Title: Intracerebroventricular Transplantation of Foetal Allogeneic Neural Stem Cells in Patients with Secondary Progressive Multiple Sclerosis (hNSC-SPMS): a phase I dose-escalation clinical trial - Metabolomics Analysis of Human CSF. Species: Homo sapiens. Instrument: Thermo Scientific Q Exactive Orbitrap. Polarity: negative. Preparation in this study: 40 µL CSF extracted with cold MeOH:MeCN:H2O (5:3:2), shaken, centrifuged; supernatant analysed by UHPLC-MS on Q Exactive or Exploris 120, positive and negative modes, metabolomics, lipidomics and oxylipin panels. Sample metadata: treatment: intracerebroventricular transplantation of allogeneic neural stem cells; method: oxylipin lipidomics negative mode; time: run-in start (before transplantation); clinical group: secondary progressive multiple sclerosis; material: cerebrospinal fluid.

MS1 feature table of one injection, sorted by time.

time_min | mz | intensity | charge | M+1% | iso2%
5.36 | 155.0815 | 3.0e4 | - | - | -
5.36 | 298.1561 | 2.7e4 | - | - | -
5.36 | 241.1806 | 2.7e4 | - | - | -
5.36 | 128.0340 | 2.4e4 | - | - | -
5.36 | 148.8202 | 2.2e4 | - | - | -
5.36 | 164.8945 | 2.1e4 | - | - | -
5.36 | 432.0326 | 6.7e4 | - | - | -
5.36 | 162.8924 | 4.5e4 | - | - | -
5.36 | 559.0569 | 4.2e4 | - | - | -
5.36 | 156.8937 | 4.1e4 | - | - | -
5.36 | 121.0282 | 3.6e4 | - | - | -
5.36 | 131.0338 | 2.7e4 | - | - | -
5.36 | 285.2068 | 2.4e4 | - | - | -
5.36 | 125.0707 | 2.3e4 | - | - | -
5.36 | 148.0505 | 2.1e4 | - | - | -
5.36 | 161.8930 | 2.1e4 | - | - | -
5.36 | 127.0864 | 2.0e4 | - | - | -
5.38 | 171.0190 | 2.0e4 | - | - | -
5.38 | 223.3792 | 3.8e4 | - | - | -
5.38 | 144.0654 | 2.5e4 | - | - | -
5.39 | 589.0865 | 1.5e5 | 1 | 42 | 57
5.39 | 437.0249 | 5.0e4 | - | - | -
5.39 | 555.1061 | 3.2e4 | - | - | -
5.39 | 525.0785 | 2.5e4 | - | - | -
5.39 | 593.0814 | 2.1e4 | - | - | -
5.39 | 509.0641 | 2.5e5 | 1 | 40 | 26
5.39 | 391.0192 | 1.5e5 | 1 | 26 | 20
5.39 | 531.0461 | 1.3e5 | 1 | 43 | 26
5.39 | 433.0661 | 7.1e4 | 1 | 34 | -
5.39 | 318.9800 | 4.2e4 | - | - | -
5.39 | 616.1042 | 2.5e4 | - | - | -
5.39 | 537.0959 | 2.2e4 | - | - | -
5.39 | 138.0548 | 2.0e4 | - | - | -
5.39 | 644.1421 | 1.9e4 | - | - | -
5.40 | 667.0478 | 2.1e5 | 1 | 61 | 38
5.40 | 418.9581 | 1.3e5 | 1 | 36 | 23
5.40 | 553.1091 | 9.9e4 | - | - | -
5.40 | 713.0529 | 9.2e4 | 1 | 48 | 40
5.40 | 759.0433 | 6.3e4 | 1 | 65 | 47
5.40 | 689.0917 | 6.2e4 | 1 | 69 | 43
5.40 | 467.0518 | 5.6e4 | 1 | 30 | -
5.40 | 576.9967 | 4.2e4 | - | - | -
5.40 | 453.1622 | 4.0e4 | - | - | -
5.40 | 735.0351 | 3.9e4 | 1 | 57 | 38
5.40 | 527.0202 | 3.3e4 | - | - | -
5.40 | 490.9972 | 2.9e4 | - | - | -
5.40 | 361.0269 | 2.6e4 | - | - | -
5.40 | 536.0980 | 2.5e4 | - | - | -
5.40 | 683.0919 | 2.4e4 | - | - | -
5.40 | 689.0297 | 2.1e4 | - | - | -
5.41 | 662.0558 | 3.7e4 | 1 | 49 | 44
5.41 | 643.0855 | 2.1e4 | 1 | 52 | -
5.42 | 655.0684 | 2.3e4 | - | - | -
5.42 | 659.0817 | 2.0e4 | - | - | -
5.43 | 439.2830 | 4.5e4 | 1 | 28 | 32
5.44 | 433.0110 | 1.5e5 | 1 | 36 | 27
5.44 | 649.0887 | 1.1e5 | 1 | 54 | 76
5.44 | 493.0694 | 1.0e5 | 1 | 35 | 20
5.44 | 451.0226 | 1.0e5 | 1 | 47 | 23
5.44 | 271.2279 | 8.3e4 | 1 | 20 | -
5.44 | 505.0510 | 5.4e4 | 1 | 34 | 32
5.44 | 591.0493 | 4.8e4 | 1 | 48 | 42
5.44 | 569.0670 | 2.7e4 | - | - | -
5.45 | 595.1014 | 2.2e5 | 1 | 48 | 36
5.45 | 223.3747 | 5.8e4 | - | - | -
5.45 | 239.4444 | 5.0e4 | - | - | -
5.45 | 527.0562 | 4.5e4 | 1 | 35 | -
5.45 | 573.0897 | 3.3e4 | 1 | 36 | 56
5.45 | 773.0944 | 2.5e4 | 1 | 74 | 57
5.45 | 537.1136 | 2.4e4 | - | - | -
5.45 | 369.3007 | 2.1e4 | - | - | -
5.45 | 164.8181 | 2.0e4 | - | - | -
5.46 | 659.4012 | 3.5e4 | 1 | 41 | -
5.46 | 181.0974 | 2.0e4 | - | - | -
5.46 | 227.2012 | 9.9e4 | 1 | 17 | -
5.47 | 295.1891 | 4.1e4 | - | - | -
5.48 | 185.0995 | 2.2e4 | - | - | -
5.48 | 490.9963 | 2.2e5 | 1 | 40 | 26
5.48 | 739.0874 | 1.5e5 | 1 | 64 | 49
5.48 | 717.1051 | 1.2e5 | 1 | 62 | 44
5.48 | 649.0357 | 9.9e4 | 1 | 46 | 46
5.48 | 734.0956 | 6.9e4 | 1 | 75 | 58
5.48 | 641.1069 | 4.7e4 | 1 | 52 | 34
5.48 | 761.1317 | 3.7e4 | 1 | 76 | 51
5.48 | 653.0865 | 3.0e4 | 1 | 49 | -
5.49 | 721.1284 | 1.7e5 | 1 | 70 | 82
5.49 | 159.0084 | 5.4e4 | - | - | -
5.49 | 233.0278 | 5.0e4 | - | - | -
5.49 | 307.0470 | 4.1e4 | - | - | -
5.49 | 755.1329 | 3.7e4 | 1 | 53 | 34
5.49 | 541.1421 | 2.4e4 | - | - | -
5.49 | 785.0911 | 2.4e4 | - | - | -
5.49 | 775.1832 | 1.9e4 | - | - | -
5.49 | 597.0800 | 4.6e4 | 1 | 53 | -
5.49 | 146.9819 | 3.4e4 | - | - | -
5.50 | 568.3619 | 5.5e4 | 1 | 31 | -
5.50 | 685.4175 | 3.4e4 | 1 | 33 | -
5.51 | 499.0898 | 6.9e4 | 1 | 34 | 17
5.51 | 433.3321 | 2.4e4 | - | - | -
5.51 | 301.0300 | 2.2e4 | - | - | -
5.51 | 327.2330 | 1.7e5 | 1 | 25 | -
5.51 | 731.0665 | 9.7e4 | 1 | 58 | 54
5.51 | 297.2435 | 5.9e4 | 1 | 21 | -
5.51 | 489.2777 | 3.5e4 | 1 | 34 | -
5.51 | 358.0135 | 3.4e4 | - | - | -
5.51 | 395.2199 | 2.3e4 | - | - | -
5.52 | 659.0270 | 1.2e5 | 1 | 65 | 45
5.52 | 283.2642 | 1.2e5 | - | - | -
5.52 | 323.2204 | 5.7e4 | 1 | 24 | -
5.52 | 691.4276 | 5.0e4 | 1 | 44 | -
5.52 | 643.0853 | 3.8e4 | - | - | -
5.52 | 143.0701 | 3.4e4 | - | - | -
5.52 | 185.1175 | 3.2e4 | - | - | -
5.52 | 644.0865 | 2.6e4 | - | - | -
5.52 | 613.5414 | 2.3e4 | - | - | -
5.53 | 115.9194 | 2.0e5 | - | - | -
5.53 | 585.5100 | 4.4e4 | - | - | -
5.53 | 299.2590 | 3.3e4 | - | - | -
5.53 | 351.2516 | 2.8e4 | - | - | -
5.53 | 116.9195 | 2.8e4 | - | - | -
5.53 | 241.2168 | 2.4e4 | - | - | -
5.53 | 470.1977 | 2.2e4 | - | - | -
5.53 | 103.0386 | 8.0e4 | - | - | -
5.53 | 150.0661 | 5.6e4 | - | - | -
5.53 | 655.0681 | 5.2e4 | 1 | 52 | 33
5.53 | 717.4435 | 3.2e4 | 1 | 47 | -
5.53 | 583.0267 | 2.6e4 | - | - | -
5.53 | 474.1918 | 2.4e4 | - | - | -
5.53 | 443.3013 | 2.1e4 | - | - | -
5.53 | 352.2857 | 2.0e4 | - | - | -
5.54 | 149.0709 | 3.4e4 | - | - | -
5.54 | 649.0541 | 3.1e4 | - | - | -
5.54 | 659.0820 | 2.2e4 | - | - | -
5.55 | 613.0757 | 1.6e5 | 1 | 53 | 47
5.55 | 433.0298 | 3.6e4 | - | - | -
5.55 | 301.0231 | 3.1e5 | - | - | -
5.55 | 302.0223 | 3.6e4 | - | - | -
5.55 | 651.0516 | 2.4e4 | - | - | -
5.57 | 490.9960 | 2.7e5 | 1 | 38 | 27
5.57 | 739.0873 | 1.8e5 | 1 | 59 | 44
5.57 | 557.0594 | 1.6e5 | 1 | 44 | 63
5.57 | 785.0925 | 8.6e4 | 1 | 62 | 50
5.57 | 649.0353 | 7.0e4 | 1 | 47 | -
5.57 | 447.0819 | 6.5e4 | - | - | -
5.57 | 755.1329 | 5.7e4 | 1 | 52 | 38
5.57 | 223.3755 | 4.9e4 | - | - | -
5.57 | 239.4449 | 4.0e4 | - | - | -
5.57 | 641.1072 | 3.7e4 | - | - | -
5.57 | 165.2610 | 3.0e4 | - | - | -
5.57 | 759.1141 | 2.9e4 | 1 | 70 | -
5.57 | 775.1838 | 2.8e4 | 1 | 68 | -
5.57 | 642.1084 | 2.6e4 | - | - | -
5.57 | 160.9727 | 2.4e4 | - | - | -
5.57 | 222.6839 | 2.3e4 | - | - | -
5.57 | 451.0406 | 2.1e4 | - | - | -
5.57 | 734.0957 | 1.2e5 | 1 | 57 | 43
5.57 | 775.1473 | 4.7e4 | 1 | 77 | -
5.57 | 163.0605 | 4.4e4 | - | - | -
5.57 | 525.0782 | 3.3e4 | - | - | -
5.57 | 740.1214 | 2.1e4 | - | - | -
5.57 | 741.1212 | 2.0e4 | 1 | 72 | -
5.58 | 761.1324 | 2.1e5 | 1 | 59 | 46
5.58 | 611.1146 | 6.1e4 | 1 | 45 | 26
5.58 | 457.3171 | 4.3e4 | - | - | -
5.58 | 627.0558 | 2.7e4 | - | - | -
5.58 | 657.0471 | 9.6e4 | 1 | 57 | 41
5.59 | 463.2339 | 5.3e4 | - | - | -
5.59 | 729.0858 | 3.3e4 | 1 | 53 | -
5.59 | 747.0958 | 2.2e4 | - | - | -
5.60 | 537.1139 | 2.9e5 | 1 | 46 | 32
5.60 | 375.0243 | 2.2e5 | 1 | 31 | 21
5.60 | 573.0903 | 9.2e4 | 1 | 42 | 72
5.60 | 269.2122 | 8.0e4 | 1 | 19 | -
5.60 | 523.0613 | 7.4e4 | - | - | -
5.60 | 302.9848 | 6.5e4 | - | - | -
5.60 | 667.5331 | 5.7e4 | 1 | 37 | -
5.60 | 519.1029 | 5.6e4 | - | - | -
5.60 | 583.1188 | 5.5e4 | 1 | 58 | 33
5.60 | 515.0512 | 5.3e4 | - | - | -
5.60 | 627.1468 | 4.6e4 | 1 | 59 | -
5.60 | 565.1090 | 3.2e4 | - | - | -
5.60 | 383.1022 | 3.2e4 | - | - | -
5.60 | 230.9450 | 3.0e4 | - | - | -
5.60 | 242.1758 | 2.4e4 | - | - | -
5.60 | 509.0096 | 9.3e4 | 1 | 38 | -
5.60 | 139.0058 | 9.1e4 | - | - | -
5.60 | 421.0297 | 6.8e4 | - | - | -
5.60 | 407.2648 | 6.2e4 | - | - | -
5.60 | 600.1090 | 2.2e4 | - | - | -
5.61 | 112.9842 | 2.4e5 | - | - | -
5.61 | 727.0852 | 4.4e4 | - | - | -
5.61 | 303.2330 | 8.4e4 | - | - | -
5.62 | 393.0698 | 1.5e5 | - | - | -
5.62 | 565.1643 | 3.1e5 | 1 | 50 | -
5.62 | 339.0017 | 2.3e5 | - | - | -
5.62 | 473.2811 | 2.1e5 | 1 | 42 | -
5.62 | 283.2642 | 2.0e5 | - | - | -
5.62 | 120.8254 | 1.7e5 | - | - | -
5.62 | 431.1229 | 1.7e5 | - | - | -
5.62 | 461.3885 | 1.7e5 | - | - | -
5.62 | 115.4046 | 1.6e5 | - | - | -
5.62 | 208.9755 | 1.5e5 | - | - | -
5.62 | 643.0846 | 1.0e5 | - | - | -
5.62 | 550.1307 | 9.7e4 | - | - | -
5.62 | 120.9595 | 7.8e4 | - | - | -
5.62 | 120.9416 | 7.6e4 | - | - | -
5.62 | 283.9944 | 7.5e4 | - | - | -
5.63 | 524.1093 | 2.9e5 | 1 | 51 | 22
5.63 | 639.1268 | 2.1e5 | - | - | -
5.63 | 281.0157 | 2.1e5 | - | - | -
5.63 | 633.0567 | 1.4e5 | - | - | -
5.63 | 549.1305 | 1.3e5 | - | - | -
5.63 | 323.2204 | 8.4e4 | - | - | -
5.63 | 301.0054 | 8.1e4 | - | - | -
5.63 | 529.1034 | 1.8e5 | - | - | -
5.63 | 537.1327 | 1.5e5 | - | - | -
5.63 | 355.0335 | 7.9e4 | - | - | -
5.64 | 460.8353 | 1.3e5 | - | - | -
5.64 | 513.1162 | 1.2e5 | - | - | -
5.65 | 134.8934 | 5.5e4 | - | - | -
5.65 | 579.1799 | 4.9e4 | - | - | -
5.66 | 449.0439 | 1.5e5 | - | - | -
5.66 | 513.1181 | 8.0e4 | - | - | -
5.66 | 583.1386 | 7.7e4 | - | - | -
5.66 | 530.1357 | 6.0e4 | - | - | -
5.66 | 570.0884 | 5.6e4 | - | - | -
5.66 | 191.0188 | 3.8e4 | - | - | -
5.66 | 525.0771 | 8.2e4 | - | - | -
5.66 | 151.0500 | 7.3e4 | - | - | -
5.66 | 567.1607 | 6.2e4 | - | - | -
5.67 | 326.1872 | 4.7e4 | - | - | -
5.68 | 725.0865 | 2.2e5 | - | - | -
5.68 | 727.0848 | 1.9e5 | 1 | 60 | -
5.68 | 726.0867 | 1.7e5 | - | - | -
5.68 | 112.9842 | 8.1e4 | - | - | -
5.68 | 707.0760 | 2.0e5 | 1 | 57 | 62
5.68 | 509.0100 | 1.7e5 | 1 | 45 | -
5.68 | 312.5056 | 1.4e5 | - | - | -
5.68 | 581.0501 | 1.4e5 | 1 | 59 | 42
5.68 | 583.0273 | 7.1e4 | - | - | -
5.68 | 418.9585 | 4.2e4 | - | - | -
5.68 | 489.2780 | 3.9e4 | - | - | -
5.69 | 136.0466 | 1.7e5 | - | - | -
5.69 | 167.0191 | 1.7e5 | - | - | -
5.69 | 285.0646 | 1.5e5 | - | - | -
5.69 | 211.0456 | 1.4e5 | - | - | -
5.69 | 672.1472 | 1.3e5 | - | - | -
5.69 | 137.0438 | 1.2e5 | - | - | -
5.69 | 210.0658 | 1.0e5 | - | - | -
5.69 | 133.0677 | 1.0e5 | - | - | -
5.69 | 241.0387 | 1.0e5 | - | - | -
5.69 | 490.9972 | 9.2e4 | - | - | -
5.69 | 717.1060 | 9.1e4 | 1 | 64 | -
5.69 | 243.0530 | 8.7e4 | - | - | -
5.69 | 150.9877 | 6.7e4 | - | - | -
5.69 | 448.0826 | 6.0e4 | - | - | -
5.69 | 422.1902 | 5.7e4 | - | - | -
5.69 | 195.0142 | 4.9e4 | - | - | -
5.69 | 206.9963 | 4.4e4 | - | - | -
5.69 | 162.8924 | 3.2e4 | - | - | -
5.69 | 187.0969 | 2.9e4 | - | - | -
5.69 | 117.9272 | 2.9e4 | - | - | -
5.69 | 315.0573 | 2.7e5 | 1 | 22 | 11
5.69 | 433.1027 | 2.5e5 | 1 | 30 | 17
5.69 | 300.0430 | 2.4e5 | - | - | -
5.69 | 699.1858 | 1.9e5 | 1 | 64 | 48
5.69 | 164.8210 | 1.4e5 | - | - | -
5.69 | 227.0214 | 9.1e4 | - | - | -
5.69 | 301.0407 | 8.2e4 | - | - | -
5.69 | 169.0334 | 8.0e4 | - | - | -
5.69 | 378.2762 | 5.6e4 | - | - | -
5.69 | 118.9611 | 5.1e4 | - | - | -
5.69 | 750.0782 | 4.2e4 | - | - | -
5.69 | 340.2032 | 3.9e4 | - | - | -
5.70 | 313.6556 | 3.0e5 | 1 | 24 | -
5.70 | 239.4443 | 9.1e4 | - | - | -
5.70 | 223.3750 | 8.9e4 | - | - | -
5.70 | 238.6722 | 6.8e4 | - | - | -
5.70 | 313.4960 | 4.9e4 | - | - | -
5.70 | 697.1699 | 3.4e4 | - | - | -
5.70 | 312.4985 | 2.2e5 | - | - | -
5.70 | 164.8178 | 2.2e5 | - | - | -
5.70 | 222.6792 | 7.2e4 | - | - | -
5.70 | 505.9267 | 6.2e4 | - | - | -
5.70 | 296.5114 | 4.4e4 | - | - | -
5.70 | 674.1472 | 4.1e4 | - | - | -
5.70 | 714.2024 | 2.8e4 | - | - | -
5.71 | 745.1173 | 9.6e4 | 1 | 75 | 63
5.71 | 702.1850 | 2.3e4 | - | - | -
5.73 | 475.1312 | 2.9e5 | 1 | 39 | 23
5.73 | 391.2525 | 2.6e4 | - | - | -
5.73 | 521.1367 | 1.4e5 | 1 | 35 | 24
5.74 | 795.1474 | 1.4e5 | 1 | 72 | 94
5.74 | 613.0756 | 1.3e5 | 1 | 49 | 44
5.74 | 431.0327 | 1.1e5 | 1 | 37 | 25
5.74 | 785.0539 | 8.6e4 | 1 | 50 | 71
5.74 | 749.0769 | 3.7e4 | - | - | -
5.74 | 751.0764 | 2.0e4 | - | - | -
5.74 | 659.0268 | 2.3e5 | 1 | 61 | 40
5.74 | 669.1205 | 1.2e5 | 1 | 69 | -
5.74 | 641.0144 | 4.2e4 | - | - | -
5.74 | 701.0741 | 3.1e4 | 1 | 64 | -
5.74 | 152.0817 | 1.9e4 | - | - | -
5.75 | 735.0633 | 5.0e4 | - | - | -
5.75 | 748.1162 | 2.2e4 | - | - | -
5.76 | 597.0804 | 1.3e5 | 1 | 54 | 40
5.76 | 152.0454 | 2.2e4 | - | - | -
5.76 | 109.0029 | 2.0e4 | - | - | -
5.76 | 130.0397 | 1.9e5 | - | - | -
5.76 | 589.0698 | 8.0e4 | - | - | -
5.76 | 772.1164 | 6.1e4 | 1 | 56 | -
5.76 | 590.0703 | 5.3e4 | - | - | -
5.76 | 453.0367 | 3.5e4 | - | - | -
5.76 | 669.4584 | 2.2e4 | - | - | -
5.77 | 696.1469 | 2.1e5 | - | - | -
5.77 | 423.0091 | 1.5e5 | 1 | 37 | -
5.77 | 347.0111 | 1.3e5 | - | - | -
5.77 | 710.1652 | 1.1e5 | 1 | 52 | 31
5.77 | 304.9642 | 1.1e5 | - | - | -
5.77 | 703.1420 | 5.3e4 | 1 | 62 | 51
5.77 | 522.3240 | 4.8e4 | - | - | -
5.77 | 739.1925 | 4.6e4 | - | - | -
5.77 | 477.3431 | 4.6e4 | - | - | -
5.77 | 274.9717 | 4.1e4 | - | - | -
5.77 | 715.1815 | 3.9e4 | - | - | -
5.77 | 725.1760 | 3.6e4 | - | - | -
5.77 | 305.9638 | 2.3e4 | - | - | -
5.77 | 732.0671 | 2.8e5 | - | - | -
5.77 | 701.1660 | 1.8e5 | 1 | 59 | 35
5.77 | 697.1471 | 1.6e5 | 1 | 66 | 69
5.77 | 695.1655 | 1.5e5 | - | - | -
5.77 | 539.0927 | 1.1e5 | 1 | 35 | -
5.77 | 465.0563 | 1.1e5 | 1 | 30 | -
5.77 | 571.1107 | 8.6e4 | - | - | -
5.77 | 519.8414 | 7.7e4 | - | - | -
5.77 | 681.1509 | 7.0e4 | - | - | -
5.77 | 389.0584 | 6.5e4 | - | - | -
5.77 | 682.1497 | 6.5e4 | - | - | -
5.77 | 415.0923 | 6.1e4 | - | - | -
5.77 | 343.0527 | 4.7e4 | - | - | -
5.77 | 350.9697 | 4.3e4 | - | - | -
5.77 | 414.9978 | 4.0e4 | - | - | -
5.77 | 686.1149 | 3.9e4 | - | - | -
5.77 | 713.0554 | 2.7e4 | - | - | -
5.77 | 223.1083 | 2.4e4 | - | - | -
5.77 | 145.0144 | 2.3e4 | - | - | -
5.77 | 126.0183 | 2.0e4 | - | - | -
5.78 | 719.1494 | 2.5e5 | 1 | 58 | 75
5.78 | 733.0651 | 2.4e5 | 1 | 50 | -
5.78 | 463.0954 | 6.4e4 | - | - | -
5.78 | 573.1094 | 4.0e4 | - | - | -
5.78 | 680.1542 | 3.9e4 | - | - | -
5.78 | 210.0658 | 9.4e4 | - | - | -
5.78 | 167.0191 | 8.1e4 | - | - | -
5.78 | 746.1688 | 4.8e4 | 1 | 64 | -
5.78 | 773.2044 | 3.8e4 | - | - | -
5.78 | 127.0136 | 2.5e4 | - | - | -
5.78 | 197.1288 | 2.1e4 | - | - | -
5.78 | 113.0343 | 2.1e4 | - | - | -
5.79 | 734.0954 | 1.7e5 | 1 | 58 | 51
5.79 | 756.1146 | 1.1e5 | - | - | -
5.79 | 757.1132 | 8.7e4 | - | - | -
5.79 | 300.0437 | 5.2e4 | - | - | -
5.79 | 169.0337 | 5.1e4 | - | - | -
5.79 | 150.9878 | 4.4e4 | - | - | -
5.79 | 755.1326 | 4.3e4 | - | - | -
5.79 | 754.1914 | 3.3e4 | - | - | -
5.79 | 250.1556 | 2.0e4 | - | - | -
5.80 | 224.0313 | 2.2e5 | - | - | -
5.80 | 490.9966 | 1.7e5 | - | - | -
5.80 | 164.8185 | 8.3e4 | - | - | -
5.80 | 639.1274 | 8.1e4 | 1 | 54 | -
5.80 | 165.2604 | 7.6e4 | - | - | -
5.80 | 758.1132 | 7.1e4 | 1 | 71 | -
5.80 | 211.0456 | 6.3e4 | - | - | -
5.80 | 677.0938 | 5.8e4 | - | - | -
5.80 | 599.0597 | 5.4e4 | 1 | 52 | -
5.80 | 741.1178 | 4.3e4 | - | - | -
5.80 | 107.0349 | 2.0e4 | - | - | -
5.81 | 255.2328 | 1.5e5 | - | - | -
5.81 | 520.1038 | 1.3e5 | - | - | -
5.81 | 447.0640 | 1.2e5 | - | - | -
5.81 | 357.0137 | 1.0e5 | 1 | 25 | -
5.81 | 283.2642 | 2.0e4 | - | - | -
5.82 | 723.1252 | 6.4e4 | - | - | -
5.82 | 721.1250 | 5.2e4 | - | - | -
5.82 | 667.1414 | 1.5e5 | 1 | 63 | -
5.82 | 685.1517 | 1.4e5 | 1 | 56 | 47
5.82 | 722.1270 | 5.1e4 | - | - | -
5.83 | 715.1257 | 1.5e5 | 1 | 64 | 23
5.83 | 797.1265 | 1.3e5 | 1 | 67 | 68
5.83 | 761.1500 | 1.2e5 | 1 | 63 | 82
5.83 | 793.1686 | 1.2e5 | 1 | 72 | 87
5.83 | 581.1043 | 7.0e4 | 1 | 51 | -
5.83 | 491.9975 | 6.7e4 | - | - | -
5.83 | 492.9953 | 4.5e4 | - | - | -
5.83 | 206.9962 | 4.2e4 | - | - | -
5.83 | 238.6741 | 4.0e4 | - | - | -
5.83 | 223.3746 | 3.8e4 | - | - | -
5.83 | 584.0461 | 3.7e4 | - | - | -
